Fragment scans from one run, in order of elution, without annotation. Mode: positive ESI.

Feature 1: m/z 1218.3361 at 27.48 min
610.6754 [4946] 609.6719 [10000] 608.6689 [4841] 591.6619 [204] 590.6574 [114] 353.3965 [147] 352.3925 [202] 297.3340 [134] 296.3317 [154]

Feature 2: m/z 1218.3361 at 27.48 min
610.7479 [5439] 609.7529 [10000] 608.7667 [5117] 591.8239 [121]

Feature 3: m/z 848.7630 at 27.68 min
831.7686 [3813] 830.8566 [963] 830.1212 [237] 813.7669 [538] 605.6063 [114] 603.5458 [244] 591.5432 [404] 589.5040 [1783] 579.5709 [413] 578.5684 [215] 577.5303 [7949] 576.6541 [1216] 575.5495 [3481] 574.5938 [1293] 573.6545 [348] 565.5538 [183] 564.6534 [190] 563.5671 [10000] 562.6634 [312] 561.5464 [5488] 553.5806 [481] 552.5985 [499] 551.5775 [704] 550.5407 [426] 549.5269 [3918] 548.5674 [541] 547.5150 [1547] 535.5332 [438]

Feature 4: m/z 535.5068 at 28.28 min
517.4064 [5622] 467.3136 [10000] 411.3360 [1540] 399.3835 [792] 343.3840 [1234] 309.3607 [844] 299.1939 [1103] 297.3302 [1141] 295.3080 [772] 281.2788 [2929] 279.2279 [4482] 267.2569 [878] 263.2677 [870] 261.3007 [2669] 251.2676 [799] 237.2135 [858] 225.2321 [1241] 219.1688 [963] 211.2006 [784] 191.1634 [906] 177.1846 [919] 163.1627 [1712] 137.0611 [1066] 135.1583 [1538] 127.0830 [1082] 123.0351 [1160] 121.0814 [1206] 113.0760 [734]

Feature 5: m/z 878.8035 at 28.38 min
861.8343 [2725] 860.8783 [1737] 633.6891 [185] 632.8009 [108] 607.6904 [412] 606.5850 [305] 605.5855 [5327] 604.6040 [4255] 603.6019 [1095] 593.6081 [423] 592.5910 [308] 591.5742 [474] 590.6121 [251] 581.6294 [113] 580.4254 [330] 579.5557 [10000] 578.6151 [8926] 577.6993 [3242] 576.8058 [318] 565.5788 [174] 564.5991 [207] 563.6324 [131] 551.5889 [231] 550.5715 [241] 549.6531 [105]

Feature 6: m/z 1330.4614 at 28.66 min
666.7383 [5176] 665.7346 [10000] 664.7321 [5171] 648.7316 [112] 647.7256 [206] 646.7216 [135] 353.3964 [299] 352.3936 [371]

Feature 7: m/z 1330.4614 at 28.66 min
1313.2754 [118] 1312.0514 [137] 667.9481 [117] 666.8198 [5215] 665.8261 [10000] 664.8484 [5415] 647.8200 [107]

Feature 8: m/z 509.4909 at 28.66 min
497.1084 [850] 492.3212 [693] 491.3047 [3987] 481.4315 [721] 473.5041 [753] 449.3975 [895] 441.3083 [966] 283.2061 [8535] 267.2132 [10000] 249.2479 [4722] 243.1532 [1887] 225.2220 [2018] 211.1176 [6167] 207.1468 [861] 193.2370 [908] 183.1687 [2300] 179.1278 [1114] 169.1179 [1201] 165.1478 [2257] 155.1097 [3271] 153.1359 [814] 151.1611 [1926] 141.0791 [3311] 137.0196 [1174] 127.1633 [2318] 125.1300 [2800] 123.0789 [3896] 113.1479 [1782]

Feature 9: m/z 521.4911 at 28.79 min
504.2442 [598] 503.3596 [3352] 295.2370 [3713] 293.2528 [1880] 283.2959 [2783] 279.1923 [10000] 267.2115 [676] 265.3042 [1578] 261.2371 [4954] 243.2002 [696] 237.1803 [912] 235.1906 [642] 225.2082 [3586] 219.2465 [631] 211.1398 [646] 191.1681 [1165] 177.1465 [1100] 165.1057 [616] 163.1065 [1323] 149.1638 [1254] 141.1835 [693] 137.1127 [1160] 135.0715 [2280] 125.1369 [605] 123.1113 [1497] 121.1291 [1154] 111.0695 [1185] 109.0745 [1046]

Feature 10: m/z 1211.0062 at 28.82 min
1194.0914 [1438] 1193.0070 [10000] 1181.7773 [338] 1179.2142 [660] 1176.0845 [479] 1175.1334 [1918] 1173.1764 [807] 1165.0487 [458] 1161.4430 [386] 1153.0474 [725] 1141.6641 [531] 1119.4484 [369] 1099.1147 [655] 1031.1825 [349] 975.7706 [469] 930.7084 [686] 887.8727 [381] 855.6160 [503] 697.8199 [515] 682.8656 [400] 662.8107 [466] 641.7670 [344] 603.0293 [751] 497.4785 [811] 430.7299 [341] 429.4562 [430] 371.3564 [352] 301.0236 [411]

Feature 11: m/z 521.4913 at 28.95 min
504.3381 [1262] 503.3971 [2595] 295.3271 [4463] 293.2298 [2761] 283.3147 [1235] 279.3202 [10000] 267.3042 [2729] 265.2256 [1320] 261.2295 [5928] 249.2796 [1667] 247.2482 [768] 237.1861 [2625] 225.2566 [2346] 219.2037 [1115] 211.1956 [1324] 205.1537 [1078] 191.1866 [860] 163.2113 [1433] 155.1000 [1090] 151.1242 [887] 149.1441 [991] 139.1280 [1157] 137.1373 [765] 135.0978 [2140] 127.1179 [750] 125.1363 [1467] 123.1594 [2776] 121.1158 [1953]

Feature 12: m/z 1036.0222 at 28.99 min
1018.9249 [189] 1017.9965 [10000] 1000.0214 [605] 980.0625 [397] 962.0303 [4697] 944.0205 [1465] 888.0657 [171] 617.6909 [702] 603.6194 [590] 599.6364 [1044] 585.5611 [1095] 581.6625 [889] 567.5444 [527] 563.6284 [221] 549.5540 [252] 543.5676 [326] 531.5416 [185] 529.5933 [566] 525.4938 [1819] 511.5030 [1682] 507.5219 [856] 493.5099 [1003] 491.5411 [172] 489.4963 [1060] 487.5098 [302] 475.5416 [1196] 449.5282 [207] 431.4880 [217]

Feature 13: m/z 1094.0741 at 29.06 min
1084.8684 [514] 1076.9025 [2673] 1076.0190 [10000] 1065.1870 [443] 1063.6614 [678] 1061.4849 [526] 1058.2816 [642] 1057.5072 [520] 1050.1862 [450] 1048.9816 [369] 1045.9961 [666] 1036.0594 [1349] 1031.9380 [677] 1028.1565 [340] 1021.9344 [594] 1018.0320 [367] 1012.0663 [430] 978.1001 [342] 855.9033 [754] 851.7365 [384] 821.3380 [424] 807.8570 [327] 781.7332 [355] 780.8755 [336] 766.8414 [489] 669.5682 [582] 595.4313 [773] 556.4622 [533]

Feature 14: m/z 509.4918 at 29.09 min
494.9860 [487] 492.3578 [870] 491.3638 [3889] 488.1567 [379] 473.3578 [596] 453.4149 [617] 449.3294 [625] 441.3226 [722] 425.2646 [412] 305.0819 [416] 283.1958 [10000] 267.2310 [2139] 249.2154 [1831] 243.1525 [1029] 225.2260 [1219] 211.1772 [1433] 207.0999 [370] 193.1998 [558] 169.1535 [504] 155.1906 [1123] 151.1870 [661] 141.0800 [2471] 137.1192 [591] 127.1052 [1205] 125.0902 [577] 123.1376 [1158] 111.1108 [955] 109.1474 [606]

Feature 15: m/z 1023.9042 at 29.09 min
1015.4374 [557] 1008.0664 [320] 1007.2266 [962] 1006.0770 [10000] 993.1249 [331] 992.0381 [519] 987.8810 [618] 985.2791 [321] 981.1060 [290] 977.8053 [396] 967.8642 [311] 966.1338 [774] 964.2014 [378] 963.5280 [301] 950.0798 [771] 907.7773 [594] 883.8937 [291] 769.9416 [278] 768.0417 [323] 731.4526 [281] 721.7793 [767] 685.7769 [304] 668.6816 [402] 665.7739 [344] 609.5845 [355] 605.5239 [317] 493.4653 [395] 435.5238 [280]

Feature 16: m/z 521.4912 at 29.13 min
504.3135 [2583] 503.4774 [10000] 461.4514 [1093] 299.2415 [1238] 295.2716 [2903] 293.2775 [2612] 279.3049 [7788] 269.1574 [1107] 267.3074 [2595] 265.1667 [2419] 261.2062 [2382] 253.1815 [1059] 251.2366 [1215] 249.2531 [1554] 247.2032 [1215] 239.1425 [1191] 237.1624 [3977] 233.0987 [1252] 219.2057 [1951] 211.0379 [1081] 191.1873 [1366] 183.1475 [1272] 163.1263 [1234] 141.1144 [1281] 137.1040 [1232] 125.1333 [1188] 123.1367 [1906] 111.0546 [1199]

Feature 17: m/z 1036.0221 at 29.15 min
1018.9174 [701] 1018.1083 [10000] 1017.4707 [1372] 1000.0703 [681] 980.1196 [324] 962.0264 [5068] 944.1984 [980] 943.4026 [352] 617.5714 [698] 603.5564 [584] 599.6743 [1150] 598.9748 [388] 585.5714 [1174] 581.5928 [893] 567.5343 [787] 545.6685 [310] 543.5217 [667] 529.5461 [636] 525.6247 [1857] 511.5488 [1521] 507.5288 [1255] 493.4904 [1266] 491.5084 [312] 489.4254 [1219] 475.4575 [1208] 471.4960 [289] 435.4632 [317] 431.4800 [326]

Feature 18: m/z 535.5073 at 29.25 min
519.2109 [864] 518.3601 [781] 517.3363 [3461] 467.3117 [10000] 411.2719 [1119] 399.2610 [1225] 343.2368 [986] 341.1526 [858] 309.3125 [949] 297.3008 [2563] 296.2438 [3543] 293.2925 [3771] 279.1941 [5422] 275.1618 [1046] 267.2963 [1136] 265.1731 [3273] 261.2731 [2124] 253.2214 [975] 251.2085 [1022] 247.1182 [968] 239.2390 [1485] 237.1731 [913] 225.2044 [1044] 163.0580 [926] 149.0837 [1246] 137.1228 [804] 135.0554 [1821] 121.0310 [1033]

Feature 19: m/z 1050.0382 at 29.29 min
1032.9535 [723] 1032.0000 [10000] 1014.1064 [508] 994.0892 [400] 976.1149 [3647] 974.1675 [195] 957.9895 [1372] 696.7993 [381] 617.6143 [1007] 613.6016 [284] 599.5168 [2009] 595.6086 [536] 581.5476 [1060] 563.5749 [334] 545.5507 [142] 543.5817 [799] 539.6544 [358] 525.5884 [2341] 521.5244 [142] 507.6560 [1074] 505.5013 [289] 503.6141 [301] 493.4296 [208] 489.5775 [1595] 487.5522 [263] 475.5046 [201] 471.5446 [354] 449.5048 [280]

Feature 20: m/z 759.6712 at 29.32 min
741.8695 [413] 741.1738 [207] 702.4945 [159] 701.6834 [10000] 683.6976 [4204] 665.7057 [2805] 665.0753 [143]

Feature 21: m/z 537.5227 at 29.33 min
520.2057 [7784] 519.4722 [8089] 504.1899 [1375] 469.3990 [4472] 453.4167 [1302] 311.3129 [8792] 297.2899 [1986] 281.1902 [4865] 267.2577 [10000] 263.2672 [1442] 253.1338 [1424] 249.2291 [6899] 239.2370 [1940] 235.2952 [1674] 225.2412 [3036] 211.2027 [5762] 207.2521 [1401] 183.1572 [3549] 179.2258 [2122] 169.2143 [1968] 165.1199 [2600] 155.0790 [3540] 141.1733 [3417] 139.1792 [2005] 127.1089 [1591] 125.0981 [3186] 123.1648 [2991] 113.1057 [1339]

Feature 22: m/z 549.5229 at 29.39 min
532.4829 [1016] 531.3968 [3806] 481.3127 [10000] 465.3800 [612] 463.3387 [573] 425.3741 [1254] 413.3485 [1261] 357.1973 [598] 341.3405 [773] 323.3519 [569] 321.3160 [721] 311.3480 [1774] 307.3388 [699] 293.2801 [1144] 279.3135 [5381] 265.3115 [627] 261.1784 [3154] 239.2243 [656] 211.1585 [604] 205.1727 [577] 191.2115 [834] 177.1711 [845] 163.2025 [759] 149.0349 [685] 137.1155 [686] 135.0731 [1293] 123.0938 [1086] 121.1129 [629]

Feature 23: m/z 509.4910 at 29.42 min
509.4868 [10000] 504.1256 [878] 494.5775 [878] 492.2968 [901] 491.4146 [5557] 463.4792 [914] 441.3772 [5288] 439.2779 [928] 425.3055 [1139] 395.4568 [784] 283.2274 [9087] 267.2857 [8511] 257.1798 [875] 253.2927 [1456] 249.2584 [4434] 243.2674 [1527] 211.1613 [7632] 197.2205 [812] 183.1316 [1061] 165.1549 [2649] 151.1796 [2095] 141.1181 [3015] 139.0813 [726] 137.0905 [1876] 127.0807 [3030] 125.1330 [1577] 123.0975 [2024] 99.1351 [2365]

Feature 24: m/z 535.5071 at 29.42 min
519.1974 [462] 518.4263 [559] 517.4731 [4468] 467.3304 [10000] 411.2672 [1170] 409.3839 [478] 399.3333 [870] 343.2491 [954] 341.1723 [831] 307.3818 [427] 296.3299 [493] 293.3195 [1223] 285.2285 [475] 283.2808 [493] 279.3375 [2942] 275.1999 [733] 265.2364 [1155] 261.2495 [1559] 251.2827 [712] 249.2834 [410] 239.2543 [1023] 225.2339 [825] 219.0782 [434] 177.1896 [404] 163.0455 [405] 149.1682 [812] 135.0515 [693] 123.0890 [653]

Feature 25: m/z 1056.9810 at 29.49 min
1039.8676 [2315] 1038.8896 [10000] 1029.8534 [331] 1029.0453 [356] 1028.1023 [417] 1025.1090 [646] 1022.5982 [633] 1021.7878 [633] 1021.0391 [1584] 1018.2866 [309] 1016.1268 [397] 1015.1427 [591] 1013.9636 [341] 1002.9650 [605] 998.0176 [714] 988.1512 [282] 898.9950 [263] 864.6907 [488] 832.6721 [334] 802.0377 [366] 757.8906 [345] 744.6290 [336] 673.5870 [310] 664.2686 [234] 648.7054 [380] 550.2927 [258] 546.4951 [252] 395.3771 [254]

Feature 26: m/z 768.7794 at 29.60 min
751.8243 [10000] 750.8362 [2635] 637.8589 [1973]

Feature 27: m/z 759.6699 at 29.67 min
741.8397 [291] 741.1921 [241] 703.3478 [113] 702.5073 [135] 701.6367 [10000] 684.4859 [124] 683.6300 [4016] 665.6086 [2903]

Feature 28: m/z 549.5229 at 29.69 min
532.4414 [1012] 531.3680 [2917] 530.5347 [573] 521.4901 [564] 481.3195 [10000] 425.2429 [1716] 413.2949 [1049] 357.2505 [901] 341.2119 [1567] 323.3491 [1689] 321.3220 [675] 313.1540 [610] 311.2798 [771] 293.3319 [1094] 279.2201 [3916] 275.1327 [571] 267.1902 [582] 265.3040 [1035] 261.2216 [1204] 249.1983 [689] 239.1232 [1054] 237.1683 [626] 225.2454 [492] 219.1224 [535] 149.1324 [723] 137.0099 [1375] 135.1280 [655] 123.0934 [521]

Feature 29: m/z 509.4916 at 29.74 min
493.1169 [916] 491.3872 [4465] 441.3245 [1895] 439.2424 [625] 425.2361 [522] 283.2118 [10000] 267.1866 [9978] 253.2616 [479] 249.2069 [4564] 243.2682 [1799] 225.2013 [1234] 211.1653 [7004] 209.2340 [1376] 193.2453 [1123] 183.1653 [538] 179.1890 [1215] 169.1596 [1731] 155.1385 [4040] 153.1423 [825] 151.1588 [1784] 141.0969 [4778] 137.1510 [3029] 127.0532 [2338] 125.0914 [3116] 123.1359 [2656] 113.0731 [2602] 111.1520 [5400] 109.1021 [2596]

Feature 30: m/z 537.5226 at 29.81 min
529.0624 [699] 521.0289 [456] 520.0784 [3521] 519.3912 [4200] 518.5914 [833] 509.5458 [429] 504.0830 [463] 502.4547 [462] 469.3339 [1090] 467.4742 [530] 441.3912 [479] 311.2731 [10000] 309.2598 [512] 297.2410 [869] 283.2359 [712] 281.1905 [1295] 271.2253 [573] 267.1740 [2058] 263.3034 [424] 253.1327 [516] 249.2299 [769] 235.2702 [545] 211.2043 [1533] 169.1304 [522] 155.1326 [955] 137.0373 [574] 127.1583 [689] 123.0767 [927]

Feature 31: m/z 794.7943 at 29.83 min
772.3846 [8996] 656.3002 [9357] 547.2454 [10000] 379.8261 [7527] 196.8321 [8388] 119.9152 [8101]

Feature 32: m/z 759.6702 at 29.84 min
741.8184 [324] 741.1440 [168] 702.3180 [412] 701.6486 [10000] 684.6910 [106] 683.6631 [4443] 665.6675 [3162]

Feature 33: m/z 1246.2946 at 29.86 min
1246.2808 [1637] 1229.1512 [278] 1228.3235 [6934] 1227.7228 [718] 1210.4210 [435] 1192.3188 [149] 1172.4285 [213] 1154.3251 [227] 669.6863 [10000] 668.0690 [162] 651.7860 [1037] 633.5330 [260] 615.6255 [638] 597.6250 [158] 595.7594 [128] 577.5345 [184] 575.7476 [102] 557.6454 [178] 555.8206 [102]

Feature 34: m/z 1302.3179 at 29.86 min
1285.0914 [541] 1284.3026 [10000] 1266.2917 [1237] 1248.0417 [246] 1246.2869 [590] 1228.2880 [3704] 1210.3789 [807] 744.8062 [545] 743.7760 [2935] 742.7839 [563] 741.7164 [266] 725.8362 [2279] 724.8043 [303] 707.8069 [1707] 706.9052 [390] 705.7822 [235] 689.6803 [652] 687.7462 [258] 669.7829 [1210] 651.6989 [1766] 633.7484 [751] 631.7896 [462] 615.6887 [1801] 614.6984 [334] 613.6867 [477] 597.6451 [515] 575.7024 [237] 557.6051 [428]

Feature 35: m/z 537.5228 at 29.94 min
520.9879 [926] 520.2319 [5694] 519.4063 [6243] 469.3722 [2450] 451.2853 [886] 439.2579 [920] 411.2921 [926] 312.2176 [1069] 311.2498 [10000] 297.2758 [3584] 281.2944 [1394] 271.1577 [1873] 267.2990 [7514] 249.2740 [2379] 225.2238 [1548] 193.1402 [888] 183.1959 [884] 169.1786 [1543] 165.0743 [1873] 155.0599 [2698] 151.1199 [1407] 141.1165 [1332] 138.9630 [1248] 137.0060 [1509] 127.1409 [1777] 125.1583 [1715] 123.1013 [1874] 111.0815 [1269]

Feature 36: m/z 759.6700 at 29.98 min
741.9934 [313] 741.1393 [144] 702.6758 [174] 701.6346 [10000] 684.4563 [116] 683.6653 [4043] 665.6073 [3091]

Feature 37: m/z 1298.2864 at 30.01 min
1281.1085 [527] 1280.2399 [10000] 1262.3478 [1533] 1244.2820 [447] 1242.3396 [726] 1224.1970 [3242] 1206.4729 [1113] 1031.9120 [349] 855.8555 [332] 741.7260 [3269] 740.7916 [615] 723.7337 [2222] 705.6916 [2073] 703.7158 [380] 687.7435 [1119] 669.7742 [382] 667.7397 [773] 649.7638 [1560] 647.6830 [305] 631.6771 [1593] 629.6670 [537] 613.6451 [2090] 611.7201 [834] 595.6083 [430] 573.7826 [473] 571.6702 [616] 557.6870 [1001] 555.6298 [1227]

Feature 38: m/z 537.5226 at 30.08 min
532.1304 [1260] 529.1703 [1866] 525.2240 [1014] 520.4993 [9150] 519.2810 [10000] 501.4423 [1208] 469.3337 [3556] 311.2831 [7797] 309.2940 [1018] 299.3642 [1574] 297.3145 [1810] 282.0716 [2971] 281.2122 [2205] 271.2494 [2166] 267.2290 [9225] 249.2379 [5385] 225.1484 [1029] 211.2009 [3626] 193.2015 [1619] 183.1345 [1162] 169.0837 [1644] 165.1248 [1405] 155.1000 [1951] 141.0608 [2880] 137.1197 [1209] 126.9339 [2765] 125.1316 [1201] 123.0925 [1338]

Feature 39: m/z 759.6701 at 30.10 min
741.9266 [278] 741.1719 [142] 702.4458 [226] 701.6808 [10000] 684.4923 [120] 683.6782 [4275] 665.6716 [3030]

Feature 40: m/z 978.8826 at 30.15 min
960.9335 [4960] 827.7091 [3967] 682.1472 [3941] 679.5543 [5228] 510.4465 [4385] 282.3140 [10000] 257.0297 [3281] 225.9304 [3594] 186.1402 [3591] 177.9613 [3344] 149.1319 [5811] 135.1169 [4493] 121.1002 [4855] 120.9691 [3643] 109.1010 [6101] 98.9703 [2968] 97.1007 [5359] 95.0853 [7018] 93.8863 [3423]

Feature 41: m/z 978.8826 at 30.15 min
961.9748 [1240] 961.1456 [1141] 960.2941 [466] 947.0763 [115] 943.6096 [193] 920.9075 [147] 909.6505 [124] 697.7953 [155] 696.7035 [140] 695.6930 [204] 693.6301 [812] 681.6601 [174] 680.3781 [201] 679.6141 [10000] 667.7661 [108] 665.6525 [121] 657.6520 [302] 651.5334 [124] 631.7240 [118] 625.5868 [130] 623.6352 [109] 393.3567 [144] 282.2685 [814]

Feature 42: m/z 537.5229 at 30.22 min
530.1031 [1404] 528.0943 [1047] 522.1392 [992] 521.1631 [1746] 520.2594 [7267] 519.4326 [10000] 518.3353 [1757] 504.1305 [2837] 501.4213 [1192] 477.5825 [1033] 469.3049 [3822] 311.3598 [4214] 297.3206 [1559] 282.1378 [1020] 281.2527 [2335] 271.2279 [1101] 267.2220 [3532] 253.1656 [951] 249.2522 [2055] 225.2802 [1075] 211.1809 [3256] 193.1405 [1403] 183.0569 [1190] 165.1070 [1115] 141.0674 [2449] 137.0492 [1765] 127.1322 [1447] 123.1464 [2019]

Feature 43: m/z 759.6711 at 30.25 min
741.7914 [214] 741.0853 [136] 703.1984 [106] 702.3041 [300] 701.6147 [10000] 684.6150 [100] 683.6259 [4399] 665.6326 [3130]

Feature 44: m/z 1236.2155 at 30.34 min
1219.1831 [390] 1218.2361 [7319] 1200.1915 [775] 1162.3453 [263] 1144.4132 [152] 665.6898 [2445] 664.5131 [290] 663.6473 [10000] 647.6787 [318] 645.6663 [1138] 629.7216 [803] 627.6466 [2296] 611.6906 [318] 609.6317 [709] 591.6262 [218] 589.6435 [128] 571.7343 [530] 569.6662 [213] 567.6238 [173] 555.6051 [532] 553.6157 [1224] 551.5939 [373]

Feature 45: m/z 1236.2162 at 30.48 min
1219.1801 [260] 1218.2123 [10000] 1203.9908 [115] 1200.4102 [837] 1182.2686 [164] 1176.2429 [116] 1144.1832 [368] 1126.2188 [183] 957.7306 [240] 665.6545 [2651] 664.6707 [358] 663.6685 [9761] 663.0413 [972] 647.7239 [469] 645.6916 [1179] 629.6127 [980] 627.6789 [2969] 611.5910 [507] 610.8710 [119] 609.6617 [892] 591.6188 [214] 589.5178 [114] 571.5951 [604] 569.6046 [323] 555.6201 [579] 553.6344 [1340] 551.5890 [575] 277.1039 [114]

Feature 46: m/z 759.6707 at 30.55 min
741.8074 [249] 740.9769 [123] 702.5272 [355] 701.6591 [10000] 684.3644 [119] 683.6632 [4268] 665.6677 [3176]

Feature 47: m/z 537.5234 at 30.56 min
528.1169 [1535] 525.1158 [1237] 521.1730 [1141] 520.2308 [4942] 519.5540 [10000] 518.5289 [1984] 509.1844 [1620] 504.2121 [2988] 477.3742 [1094] 469.3882 [4750] 311.3176 [8022] 282.1804 [1409] 281.0405 [2797] 271.1732 [1186] 267.1609 [7283] 249.2219 [5713] 211.1671 [4410] 183.0871 [1913] 165.0747 [1363] 155.1584 [3291] 153.1116 [1337] 151.0527 [1197] 141.1675 [2834] 137.1436 [1565] 127.1140 [1477] 125.1134 [1824] 123.0798 [2051] 113.1171 [1631]

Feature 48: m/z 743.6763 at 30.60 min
726.6783 [432] 725.7674 [2050] 724.8996 [621] 715.6049 [111] 707.8316 [160] 699.6731 [123] 697.5503 [104] 687.6224 [189] 686.4425 [387] 685.7165 [10000] 684.8566 [792] 683.6681 [127] 675.3951 [370] 674.3611 [1000] 668.4154 [151] 667.6915 [7520] 666.8481 [443]

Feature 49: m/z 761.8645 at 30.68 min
761.8644 [6401] 761.6523 [101] 761.5689 [52] 761.5135 [57] 761.4474 [59] 761.3844 [54] 761.3199 [58] 761.2549 [56] 761.1924 [60] 761.1320 [62] 760.8618 [10000] 760.6372 [57] 760.5266 [52]

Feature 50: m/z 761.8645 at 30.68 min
703.8052 [10000] 685.7959 [4136] 667.6706 [5125]

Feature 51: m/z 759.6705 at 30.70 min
741.8295 [181] 702.4218 [355] 701.6678 [10000] 683.6858 [4580] 665.6757 [3394]

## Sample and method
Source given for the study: soil microbial community
Acquired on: LTQ Orbitrap Velos Pro
Study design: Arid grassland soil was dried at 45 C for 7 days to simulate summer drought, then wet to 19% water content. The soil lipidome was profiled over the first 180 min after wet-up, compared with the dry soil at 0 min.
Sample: treatment: rewetting with water to 19% gravimetric water; material: arid grassland soil; time: 180 min after wet-up; method: LC-MS/MS positive mode, reversed-phase lipidomics
Data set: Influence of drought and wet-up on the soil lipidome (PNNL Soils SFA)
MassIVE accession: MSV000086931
